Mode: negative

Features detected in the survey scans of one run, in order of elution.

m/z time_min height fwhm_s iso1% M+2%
142.901 6.09 1.4e1 6 - -
220.830 6.10 1.3e1 4 - -
214.832 6.10 8.0e0 10 - -
190.889 6.12 1.7e1 6 - -
188.885 6.12 1.2e1 20 - -
310.794 6.17 1.2e1 8 - -
192.891 6.17 1.1e1 17 - -
401.811 6.19 1.3e1 19 - -
561.329 6.19 1.1e1 8 - -
300.796 6.21 1.6e1 6 - -
188.891 6.24 1.4e1 5 - -
187.889 6.29 1.2e1 11 - -
416.755 6.29 5.5e0 4 - -
100.934 6.31 1.0e1 10 - -
644.125 6.33 1.7e1 7 - -
555.121 6.33 1.5e1 9 - -
429.801 6.33 1.1e1 10 - -
662.269 6.33 7.1e0 12 - -
457.822 6.33 4.3e0 10 - -
1083.423 6.34 1.5e1 9 - -
597.130 6.36 1.8e1 6 - -
663.079 6.36 1.6e1 5 - -
401.800 6.38 1.1e1 7 - -
117.925 6.38 6.1e0 9 - -
681.263 6.41 5.1e0 8 - -
216.824 6.43 8.1e0 7 - -
732.276 6.43 7.1e0 8 - -
739.365 6.44 1.1e1 8 - -
617.247 6.44 1.0e1 7 - -
312.786 6.48 7.1e0 9 - -
340.855 6.50 9.0e0 8 - -
103.920 6.50 7.1e0 11 - -
363.726 6.50 6.1e0 6 - -
659.241 6.53 1.4e1 11 - -
214.834 6.53 8.0e0 9 - -
217.884 6.53 4.1e0 5 - -
391.796 6.53 4.1e0 5 - -
218.833 6.56 1.0e1 7 - -
117.930 6.58 1.2e1 7 - -
142.900 6.60 1.6e1 15 - -
305.790 6.61 1.5e1 11 - -
133.016 6.61 8.1e0 9 - -
533.707 6.63 8.1e0 9 - -
459.234 6.68 1.3e1 8 - -
174.864 6.68 7.1e0 12 - -
306.787 6.70 1.4e1 11 - -
247.940 6.70 1.3e1 12 - -
261.824 6.70 7.1e0 10 - -
627.644 6.70 4.1e0 9 - -
102.951 6.72 1.1e1 12 - -
112.985 6.72 8.1e0 11 - -
117.926 6.73 1.1e1 9 - -
216.826 6.73 7.1e0 7 - -
177.891 6.73 6.1e0 6 - -
186.887 6.73 4.1e0 9 - -
103.921 6.75 4.1e0 7 - -
305.786 6.77 1.3e1 10 - -
340.862 6.77 1.2e1 6 - -
335.787 6.77 5.1e0 7 - -
305.878 6.78 7.1e0 3 - -
458.805 6.78 5.1e0 8 - -
247.937 6.84 1.2e1 6 - -
220.832 6.84 1.1e1 10 - -
485.232 6.84 1.0e1 5 - -
418.770 6.84 9.1e0 9 - -
518.279 6.84 7.1e0 6 - -
308.786 6.85 1.7e1 7 - -
104.928 6.85 7.3e0 12 - -
439.248 6.85 6.1e0 11 - -
250.948 6.87 1.6e1 12 - -
363.738 6.89 5.3e0 11 - -
188.888 6.90 9.1e0 8 - -
692.280 6.90 9.1e0 8 - -
186.941 6.90 5.1e0 10 - -
148.904 6.94 1.7e1 12 - -
183.019 6.94 6.1e0 14 - -
529.686 6.94 5.1e0 6 - -
412.764 6.94 4.1e0 10 - -
187.940 6.97 6.1e0 15 - -
540.724 6.99 4.1e0 11 - -
100.935 7.01 1.5e1 22 - -
102.937 7.01 1.1e1 6 - -
178.846 7.01 8.1e0 11 - -
307.849 7.01 8.1e0 10 - -
250.942 7.02 1.6e1 10 - -
174.872 7.02 1.2e1 11 - -
219.828 7.02 6.1e0 5 - -
261.830 7.02 5.1e0 6 - -
103.923 7.02 5.1e0 18 - -
875.461 7.04 3.0e0 9 - -
190.888 7.06 1.5e1 7 - -
485.244 7.06 6.1e0 10 - -
175.874 7.06 5.1e0 8 - -
178.838 7.07 4.1e0 9 - -
177.891 7.09 5.1e0 9 - -
103.923 7.09 5.1e0 18 - -
296.787 7.11 7.1e0 8 - -
189.887 7.11 7.1e0 7 - -
317.788 7.11 6.4e0 11 - -
117.932 7.12 1.1e1 15 - -
262.827 7.14 1.0e1 9 - -
250.949 7.18 1.5e1 8 - -
184.891 7.18 1.2e1 11 - -
310.782 7.18 9.1e0 11 - -
187.134 7.18 7.1e0 9 - -
154.943 7.18 3.0e0 6 - -
217.832 7.21 7.1e0 5 - -
598.292 7.23 1.2e1 6 - -
218.830 7.23 1.1e1 11 - -
401.816 7.23 8.1e0 10 - -
243.816 7.23 5.1e0 7 - -
431.806 7.23 4.2e0 7 - -
187.940 7.24 8.4e0 14 - -
190.927 7.24 7.1e0 8 - -
214.835 7.26 9.9e0 8 - -
340.871 7.26 9.1e0 8 - -
240.873 7.26 8.6e0 7 - -
264.822 7.26 6.1e0 6 - -
112.988 7.31 8.1e0 7 - -
717.227 7.31 7.1e0 9 - -
270.866 7.33 1.3e1 14 - -
566.714 7.33 3.0e0 7 - -
246.935 7.38 1.5e1 7 - -
307.799 7.38 1.5e1 9 - -
479.106 7.38 9.1e0 7 - -
179.874 7.38 3.0e0 9 - -
395.106 7.40 1.4e1 7 - -
174.863 7.40 1.0e1 8 - -
117.928 7.41 1.1e1 13 - -
176.864 7.41 6.1e0 10 - -
183.018 7.41 5.1e0 9 - -
300.878 7.43 5.1e0 12 - -
187.890 7.45 1.3e1 18 - -
542.745 7.45 9.1e0 5 - -
248.941 7.46 1.7e1 8 - -
429.813 7.46 1.1e1 4 - -
257.835 7.46 5.1e0 9 - -
118.930 7.46 5.1e0 14 - -
248.816 7.48 5.1e0 5 - -
418.791 7.52 7.1e0 16 - -
104.928 7.52 6.1e0 17 - -
234.872 7.52 6.1e0 12 - -
100.936 7.53 1.0e1 9 - -
705.342 7.55 1.0e1 8 - -
457.785 7.55 6.1e0 9 - -
184.896 7.57 7.1e0 7 - -
112.984 7.58 8.1e0 8 - -
542.735 7.60 8.1e0 7 - -
264.821 7.60 5.1e0 6 - -
401.811 7.62 7.1e0 8 - -
853.474 7.62 6.1e0 10 - -
556.659 7.62 4.1e0 8 - -
137.009 7.63 1.7e1 8 - -
304.789 7.63 1.6e1 17 - -
262.822 7.63 1.4e1 12 - -
240.873 7.63 1.4e1 10 - -
220.835 7.63 1.0e1 7 - -
272.874 7.63 6.1e0 7 - -
187.892 7.65 1.4e1 23 - -
222.832 7.65 4.1e0 6 - -
723.341 7.67 1.4e1 4 - -
174.862 7.67 1.4e1 10 - -
142.898 7.69 1.6e1 11 - -
246.815 7.72 3.0e0 9 - -
103.924 7.74 7.1e0 9 - -
316.862 7.75 9.1e0 5 - -
557.187 7.77 1.0e1 12 - -
103.920 7.77 5.4e0 11 - -
408.791 7.77 3.0e0 9 - -
145.900 7.79 1.3e1 17 - -
246.936 7.79 8.1e0 11 - -
248.944 7.80 1.5e1 11 - -
340.857 7.80 1.4e1 12 - -
112.989 7.80 8.1e0 13 - -
296.802 7.80 8.1e0 13 - -
322.761 7.80 4.1e0 11 - -
235.830 7.80 4.1e0 11 - -
394.834 7.80 3.5e0 8 - -
137.009 7.82 1.4e1 10 - -
188.889 7.82 1.4e1 7 - -
114.934 7.82 8.9e0 18 - -
342.852 7.82 6.2e0 11 - -
146.936 7.84 1.4e1 7 - -
184.891 7.86 1.2e1 18 - -
102.949 7.86 8.7e0 7 - -
947.442 7.86 5.1e0 11 - -
257.830 7.86 5.1e0 7 - -
632.649 7.86 4.1e0 6 - -
848.403 7.86 3.0e0 6 - -
610.307 7.87 1.0e1 6 - -
540.748 7.87 6.0e0 7 - -
447.803 7.89 5.1e0 11 - -
655.666 7.89 4.1e0 8 - -
172.956 7.91 5.1e0 8 - -
414.755 7.92 6.1e0 8 - -
238.871 7.92 6.1e0 10 - -
240.877 7.94 1.2e1 8 - -
340.861 7.94 1.1e1 21 - -
142.900 7.96 1.5e1 28 - -
248.941 7.96 1.5e1 11 - -
